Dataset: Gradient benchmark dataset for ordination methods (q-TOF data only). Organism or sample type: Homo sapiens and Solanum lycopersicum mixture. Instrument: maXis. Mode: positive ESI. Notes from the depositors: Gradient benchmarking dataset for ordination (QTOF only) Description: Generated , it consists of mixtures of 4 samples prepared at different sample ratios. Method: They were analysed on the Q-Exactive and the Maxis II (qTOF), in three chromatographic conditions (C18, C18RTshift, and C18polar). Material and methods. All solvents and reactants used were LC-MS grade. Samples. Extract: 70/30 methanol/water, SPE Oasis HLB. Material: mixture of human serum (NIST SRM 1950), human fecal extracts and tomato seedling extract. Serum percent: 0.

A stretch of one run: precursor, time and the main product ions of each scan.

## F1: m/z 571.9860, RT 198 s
571.9827	999
569.9781	215
570.3142	193
133.0862	145
177.1124	111
144.0779	83
166.0914	75
188.1031	40
89.0611	36
221.1367	27
210.1197	24
569.3176	20
277.0978	20
233.0685	19

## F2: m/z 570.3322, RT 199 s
133.0860	999
177.1124	814
144.0782	588
166.0912	385
188.1051	259
221.1378	222
210.1178	195
277.0959	157
283.1732	136
134.0911	131
251.0800	128
89.0596	126
375.1983	106
525.2903	99
393.2082	97
124.0796	91

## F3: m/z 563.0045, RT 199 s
133.0861	999
177.1135	665
89.0602	248
221.1391	236
144.0780	156
134.0916	99
199.0946	94
102.0690	83
283.1770	78
178.1188	76
481.2618	73
419.2249	72
243.1212	68
375.1985	66
131.0687	64
188.1047	60
124.0792	60
349.1854	56

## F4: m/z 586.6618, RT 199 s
586.6589	999
584.9886	169
584.6534	161
133.0863	103
177.1127	101
166.0909	67
144.0778	53
188.1040	46
221.1376	38
210.1177	35
89.0609	26
232.1290	23
283.1747	19
558.0141	19

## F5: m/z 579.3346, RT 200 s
133.0855	999
177.1123	796
221.1380	327
144.0775	319
166.0902	279
188.1043	247
89.0600	213
210.1158	180
174.0731	144
437.2353	127
569.3109	120
525.2906	115
196.0884	112
435.2209	97
283.1763	94
349.1813	87
175.0941	84
243.1227	82

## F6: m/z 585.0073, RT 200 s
133.0864	999
177.1127	733
144.0772	576
166.0911	455
188.1031	426
210.1170	289
221.1388	273
89.0609	241
232.1316	176
569.3117	153
160.0470	149
233.0713	125

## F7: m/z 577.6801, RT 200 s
133.0863	999
177.1133	704
89.0610	338
221.1410	254
144.0780	217
188.1062	180
166.0920	165
569.3177	124
283.1758	121
174.0742	104
481.2679	94
349.1869	92
393.2074	92
178.1183	83
199.0940	82
210.1181	80
525.2849	77
287.1488	75

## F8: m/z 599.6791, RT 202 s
133.0861	999
177.1129	906
144.0778	617
166.0907	577
188.1038	547
221.1396	340
232.1299	279
89.0595	215
210.1180	213
254.1432	168
147.0393	138
569.3155	136

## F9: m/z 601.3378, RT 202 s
601.3352	999
599.3328	199
599.6668	180
133.0855	162
144.0779	147
177.1124	137
166.0918	97
188.1038	64
221.1392	58
89.0605	47
210.1171	41
283.1760	38
199.0968	31
232.1303	28
254.1436	26
277.0970	25
287.1455	24

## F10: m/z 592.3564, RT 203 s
133.0857	999
177.1132	693
89.0609	293
221.1402	166
102.0706	101
283.1765	93
199.0923	83
124.0816	77
188.1021	73
393.2125	73
144.0774	72
525.2845	70
113.0618	68
134.0886	65
87.0449	62
437.2376	55
178.1151	54
131.0678	51

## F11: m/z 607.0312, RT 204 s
133.0869	999
177.1117	672
89.0614	350
221.1377	294
283.1783	157
166.0905	150
144.0791	139
188.1038	139
102.0673	124
481.2627	123
309.1895	121
174.0709	111
239.1490	77
305.1592	75
117.0927	72
435.2256	71
175.0977	70
479.2495	70

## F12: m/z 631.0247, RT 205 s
631.0204	999
133.0862	254
144.0783	207
177.1124	182
166.0907	155
629.0120	145
188.1037	138
628.6761	124
629.3488	99
221.1403	83
210.1187	66
89.0611	49
178.1151	44
232.1320	42
199.0959	36

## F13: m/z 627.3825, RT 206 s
624.0341	999
133.0852	678
177.1129	656
625.0345	350
188.1039	239
144.0788	237
166.0909	225
89.0589	218
221.1385	158
177.0555	149
542.0102	145
569.3149	99
232.1297	92
265.1632	87
277.0932	84
283.1795	76
623.0355	76
199.0942	68

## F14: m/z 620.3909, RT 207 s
540.0074	999
477.9903	400
558.0180	329
393.9709	225
475.9948	216
455.9881	186
415.9730	140
413.9779	129
331.9554	116
541.0089	97
351.9608	82
289.9441	68
457.9846	64
133.0868	47
287.9481	44
373.9636	41
333.9503	40
395.9678	39

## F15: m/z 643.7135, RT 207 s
133.0856	999
177.1118	603
210.1193	408
602.0187	408
188.1042	394
144.0772	350
221.1387	318
166.0907	285
232.1304	262
283.1811	181
603.0316	157
331.1675	148
309.1904	138
375.1929	131
89.0599	112
134.0904	107
551.3007	104

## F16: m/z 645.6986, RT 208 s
133.0862	999
177.1129	621
645.6967	411
221.1394	353
644.0187	324
210.1169	272
166.0925	254
283.1778	216
144.0780	205
89.0623	203
643.3628	191
188.1017	184
393.2083	183
124.0810	160
595.3311	139
463.2528	137
134.0904	132
243.1177	130

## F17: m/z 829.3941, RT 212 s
250.1558	999
829.4027	156
251.1573	125
338.1865	99
356.2017	77
474.1995	57
293.1260	56
310.1879	50
146.0589	36
723.3528	35
311.2010	34
137.0693	28
339.1947	25
120.0834	23
294.1366	22
329.1445	22
355.1291	20

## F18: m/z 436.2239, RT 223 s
144.0441	999
145.0484	257
130.0668	157
267.0697	153
415.3385	147
196.0972	131
147.1132	119
166.0858	113
434.3593	109
150.0904	99
339.2120	81
253.0785	78
327.0823	77
245.0582	73
161.1342	68
233.1628	68
122.0247	65
132.0597	63

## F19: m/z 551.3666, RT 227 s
426.2758	999
301.1916	693
551.3589	395
427.2809	186
302.1941	114
300.1829	103
299.1729	66
428.2875	53
426.2104	34
126.0856	32
425.2635	31
166.0866	31
303.1784	23
180.1038	22

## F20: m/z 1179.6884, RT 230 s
437.3044	999
455.3140	703
453.3004	462
481.2928	443
391.2992	355
409.3095	314
456.3176	267
438.3098	267
187.1475	229
435.2907	229
471.3068	228
419.2958	212
201.1627	211
451.2829	163
499.3076	153
482.2963	142
392.3036	138
483.3092	121

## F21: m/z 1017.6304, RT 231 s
437.3047	999
455.3158	939
391.2997	739
201.1651	672
435.2915	565
481.2964	528
453.3013	482
187.1476	476
409.3118	420
235.1340	392
438.3081	380
456.3108	376
419.2949	286
247.1683	285
471.3148	260
473.3283	260
483.3076	249
451.2877	247

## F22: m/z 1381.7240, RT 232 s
1381.7080	999
438.3076	143
435.2909	83
703.3565	77
481.2939	74
173.1372	65
456.3189	63
1220.6890	63
175.1537	62
191.1759	58
455.3076	53
1317.6110	52
437.3039	49
565.2595	49
245.1877	47
205.1153	45
1359.6124	45
129.0572	43

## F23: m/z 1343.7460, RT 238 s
437.3067	999
455.3164	900
438.3113	435
419.2925	348
391.2993	307
421.3113	229
483.3143	225
465.3022	222
409.3165	181
439.3150	168
187.1470	161
1325.7244	137
173.1309	122
155.0711	121
235.1346	120
201.1607	115
473.3258	114
456.3160	108

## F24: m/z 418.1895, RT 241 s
244.0959	999
289.1298	519
130.0651	262
290.1326	111
245.0974	99
145.1044	59
239.1806	45
251.1784	45
225.1651	42
347.2697	39
243.0892	38
287.1180	35
131.0714	33
265.1946	31
295.1433	27
159.1153	27
274.1096	25
199.1466	24

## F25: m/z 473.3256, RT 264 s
273.2210	999
414.3348	789
473.3254	406
274.2239	255
255.2103	235
385.3135	231
161.1358	226
415.3392	190
163.1111	171
149.0958	145
456.3481	139
396.3248	131
131.0846	126
162.1407	105
121.0992	95
187.1459	94
386.3240	87
185.1302	87

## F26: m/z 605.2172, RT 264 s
480.1266	999
481.1340	291
315.0499	161
605.2127	143
253.1895	123
479.1351	117
406.0913	106
339.2210	97
275.1096	69
482.1485	65
366.1713	62
462.1113	61
294.0738	58
300.1332	57
543.3175	56
255.2185	55
121.0660	55
293.8511	53

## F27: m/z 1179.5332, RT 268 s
429.2992	999
591.3515	500
430.3047	400
155.0695	275
592.3513	250
295.0997	238
163.0592	186
297.2214	148
411.2881	98
325.1292	97
259.0799	91
231.1340	84
393.2780	84
477.2837	83
993.8547	83
1167.5431	82
573.3454	81
133.0479	73

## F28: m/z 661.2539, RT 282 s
619.2411	999
620.2429	470
621.2393	243
559.2178	204
587.2148	110
561.2231	96
560.2305	92
602.0256	60
557.1951	59
341.1850	57
472.1820	53
121.0645	51
293.1892	46
438.1792	44
619.1188	43
203.1128	42
302.0950	39
589.2322	38

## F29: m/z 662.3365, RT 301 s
341.1837	999
121.0644	791
203.1200	303
342.1886	273
324.1807	134
339.2110	112
220.1185	97
122.0637	52
341.1221	50
123.0432	50
202.1055	48
162.0953	47
159.0772	45
201.1026	43
219.1069	42
602.0243	42
97.0324	41
174.0925	39

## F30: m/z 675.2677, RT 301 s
633.2593	999
634.2545	339
635.2651	270
573.2298	245
675.2632	215
574.2315	107
636.2709	74
575.2309	67
601.2256	65
431.1780	62
633.1769	62
416.3494	59
605.2475	59
367.2649	57
635.2180	57
397.1342	54
532.1735	53
311.1855	50

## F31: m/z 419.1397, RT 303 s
130.0648	999
229.1360	563
289.1573	524
301.1533	299
131.0712	127
273.1610	81
230.1391	64
134.0602	60
215.1769	55
290.1622	54
135.1196	51
302.1583	50
243.1514	47
171.1144	47
290.1340	45
201.1400	45
176.0358	44
241.1318	41

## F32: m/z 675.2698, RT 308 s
675.2670	999
660.2424	165
661.2463	67
644.2496	40
662.2512	40
555.1913	33
643.2430	29
645.2407	27
556.1986	23
573.2024	19
657.2533	19
557.1998	17
497.1791	14
646.2295	12
663.2619	10
495.1650	10
585.2255	10
575.2004	9

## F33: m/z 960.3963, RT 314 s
675.2654	999
676.2689	423
677.2695	251
676.2115	50
517.3464	36
678.2642	36
646.2394	30
393.1302	29
234.0177	27
569.2842	26
644.2374	26
633.2075	25
678.3253	25
337.1599	25
191.1496	24
216.0897	24
174.1228	24
643.2688	24

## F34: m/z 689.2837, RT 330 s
689.2823	999
658.2634	196
659.2667	156
671.2775	95
657.2545	87
672.2738	70
660.2719	68
556.1932	45
674.2727	39
557.2079	29
673.2778	27
497.1869	26
558.2087	24
661.2820	23
498.1873	20
644.2383	19
555.1888	19
630.2223	18

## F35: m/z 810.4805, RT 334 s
354.1179	999
810.4743	540
196.0963	470
372.1349	338
355.1220	221
205.1985	112
373.1310	92
197.1012	88
201.1677	82
243.2120	71
235.1634	68
178.0806	67
179.1111	61
189.1248	61
261.1842	61
421.2711	59
247.1726	58
411.2586	54

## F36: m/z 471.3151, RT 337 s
471.3094	999
184.0757	132
196.0613	107
201.1612	82
109.1035	78
145.1041	74
223.1469	67
188.1510	59
177.1624	57
139.1136	57
190.1728	56
187.1103	55
259.2077	53
163.1475	52
202.1088	51
323.1191	51
146.1367	47
435.2629	46

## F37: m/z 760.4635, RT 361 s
760.4572	999
292.1900	182
256.9725	83
301.1692	75
205.1890	73
165.0959	69
129.1051	67
351.1914	66
378.1260	63
187.1445	60
204.0884	60
757.3429	60
431.2460	60
136.0607	56
735.8639	56
340.1935	55
230.1589	52
262.0690	52

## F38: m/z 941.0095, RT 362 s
187.1084	999
129.1057	232
188.1066	152
209.0926	123
242.1916	116
298.1421	88
721.3451	86
499.2824	76
187.0783	76
500.2947	74
463.2039	72
269.1650	65
84.0815	64
130.1041	63
316.1468	62
646.3282	60
86.0947	58
212.1390	58

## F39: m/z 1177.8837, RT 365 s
357.2784	999
358.2818	259
375.2897	150
339.2679	66
785.5902	59
376.2921	38
786.5933	32
359.2855	29

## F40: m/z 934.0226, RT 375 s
187.1072	999
613.3063	296
387.1370	245
500.2154	230
188.1112	152
209.0938	138
129.0987	127
684.3289	118
290.0917	117
228.1329	116
825.4957	101
171.1167	100
472.2167	99
641.3654	98
322.2593	85
455.2128	84
313.1902	80
473.3235	79

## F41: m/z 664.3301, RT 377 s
285.1841	999
331.1912	694
286.1890	312
332.1929	239
267.1758	189
334.1421	162
333.2019	138
303.1944	132
337.2372	127
337.1090	125
215.1062	110
243.1402	82
216.1110	82
334.2083	78
335.2201	77
191.1041	77
245.1521	69
289.1396	67

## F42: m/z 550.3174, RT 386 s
550.3105	999
532.2995	291
533.3044	103
548.2847	52
514.2932	34
493.9912	22
339.2703	21
492.3058	19
119.0847	16
531.3602	14
184.0757	13
534.2997	12
236.0944	11
147.1186	11
176.0343	11
165.0886	10
530.2934	10
189.1640	10

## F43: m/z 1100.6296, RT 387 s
313.2736	999
492.3099	955
572.2972	382
510.3217	238
493.3125	234
314.2783	185
555.2924	142
339.2674	141
573.3011	112
511.3309	72
528.3328	62
393.2414	61
494.3165	57
529.3336	51
155.0109	48
236.0939	46
537.2899	45
321.2565	43

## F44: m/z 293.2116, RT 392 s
293.2108	999
151.1097	126
165.1300	96
119.0877	84
121.0645	83
91.0554	79
107.0503	72
147.1165	57
91.0413	52
263.9406	52
109.0671	51
256.1816	49
115.0363	47
95.0473	47
191.1395	46
189.0841	44
135.0267	43
105.0702	42

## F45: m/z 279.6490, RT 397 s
184.0726	999
104.1075	464
162.9474	309
190.9643	304
172.9530	292
216.9786	285
198.9694	260
228.9793	248
154.9414	201
136.9297	143
149.0141	126
125.0009	107
180.9557	106
131.0008	104
112.9887	101
163.0156	100
210.9661	87
166.0632	74

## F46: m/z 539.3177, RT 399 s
483.2477	999
104.1071	458
337.2740	219
146.9825	216
184.0742	119
502.3220	105
537.3052	103
473.1979	99
484.2508	76
337.2095	68
439.2277	58
105.1104	56
503.3318	52
163.0202	44
474.1935	42
455.1853	38
319.1900	38
254.9916	36

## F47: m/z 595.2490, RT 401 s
595.2472	999
300.9911	566
282.9792	465
264.9674	287
331.2145	254
201.0077	160
313.2065	156
369.2311	93
375.0310	78
387.2393	73
535.2250	56
162.9917	54
258.9784	54
357.0160	54
577.2363	52
246.9568	45
339.2892	45
158.9935	42

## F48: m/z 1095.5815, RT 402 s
539.2876	999
540.2899	251
239.2366	244
313.2723	99
541.2914	68
191.0007	62
240.2406	46
209.0109	38
314.2750	24
257.2470	22

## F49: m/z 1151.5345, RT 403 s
595.2453	999
596.2487	354
613.2584	161
597.2469	105
925.5134	37
614.2610	30
577.2441	27
579.2834	27
636.2740	24

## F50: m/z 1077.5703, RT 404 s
539.2867	999
313.2742	327
239.2393	317
540.2928	213
520.3428	175
314.2687	89
240.2398	77
541.2919	77
184.0728	76
622.0180	54
595.2506	49
104.1016	43
209.0114	42
155.0742	39
537.3086	39
596.2367	38
191.0026	37
139.1493	36

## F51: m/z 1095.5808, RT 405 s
539.2881	999
537.3032	424
239.2370	260
540.2906	236
538.3059	133
313.2731	129
240.2398	67
191.0025	64
541.2887	56
209.0128	30
257.2484	25
314.2782	23

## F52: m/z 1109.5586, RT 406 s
595.2450	999
313.2731	534
239.2372	369
596.2495	265
1109.5549	235
331.2811	192
613.2516	124
597.2422	107
614.2747	97
622.0234	96
339.2834	67
539.2754	58
615.2592	49
257.2448	47
636.2641	45
314.2804	43
536.2291	42
109.1094	40

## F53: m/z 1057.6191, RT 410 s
1057.6173	999
539.2877	61
596.2363	54
601.2626	50
184.0737	39
496.3328	35
541.3030	33
423.2855	31
424.2917	30
161.1309	28
629.3843	28
595.2443	27
464.2989	26
607.1778	25
355.1610	24
175.1066	24
125.0656	23
217.1019	23

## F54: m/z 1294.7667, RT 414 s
1294.7599	999
416.3507	126
838.6163	68
255.2134	54
398.3410	51
423.2754	44
417.3567	36
273.2194	30
839.6190	29
261.2217	27
155.0684	23
145.0534	20
677.3588	19
387.2582	19
405.2675	19
115.0375	14
406.2615	13
695.4748	13

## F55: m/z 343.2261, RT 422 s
343.2238	999
223.0751	312
167.0830	233
284.2921	221
105.0348	142
195.0797	130
240.2328	87
136.0794	67
298.3099	67
238.1241	65
226.1622	64
194.0672	61
158.0955	59
190.9592	59
193.1082	59
251.0670	59
325.2037	59
266.2903	56

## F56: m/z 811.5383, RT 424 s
417.2619	999
518.3204	276
419.2741	273
421.2919	218
418.2704	215
459.2590	170
104.1069	78
519.3287	57
184.0709	48
496.3423	41
420.2807	38
415.1912	38
413.2026	33
355.1159	32
622.0271	32
518.2619	29
313.2762	29
499.3300	28

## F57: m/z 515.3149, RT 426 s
459.2486	999
104.1053	459
184.0751	196
146.9830	184
313.2746	159
137.0460	141
513.3433	72
147.1157	67
478.3293	63
86.0976	56
198.9717	48
255.0055	46
228.9776	45
145.0799	44
240.1008	43
335.1904	42
114.0909	42
478.2671	42

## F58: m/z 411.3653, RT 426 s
189.1285	999
149.0947	813
175.1125	545
203.1405	273
190.1288	215
95.0878	75
150.0993	72
176.1192	70
145.0570	69
173.0951	62
201.1337	61
202.1361	59
121.1003	56
135.0780	53
309.1945	53
131.0869	51
227.1753	47
137.0601	45

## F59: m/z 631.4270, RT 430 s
335.1892	999
353.1991	544
317.1772	210
336.1908	176
354.2045	99
318.1825	69
358.2050	34

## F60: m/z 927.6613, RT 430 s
335.1884	999
353.1996	679
595.4059	299
317.1773	163
371.2112	148
336.1927	139
613.4097	114
354.2010	113
631.4209	109
596.4111	98
337.1946	61
614.4144	53
925.4809	43
597.4078	36
318.1789	34
632.4279	34
358.2069	32
628.2859	30
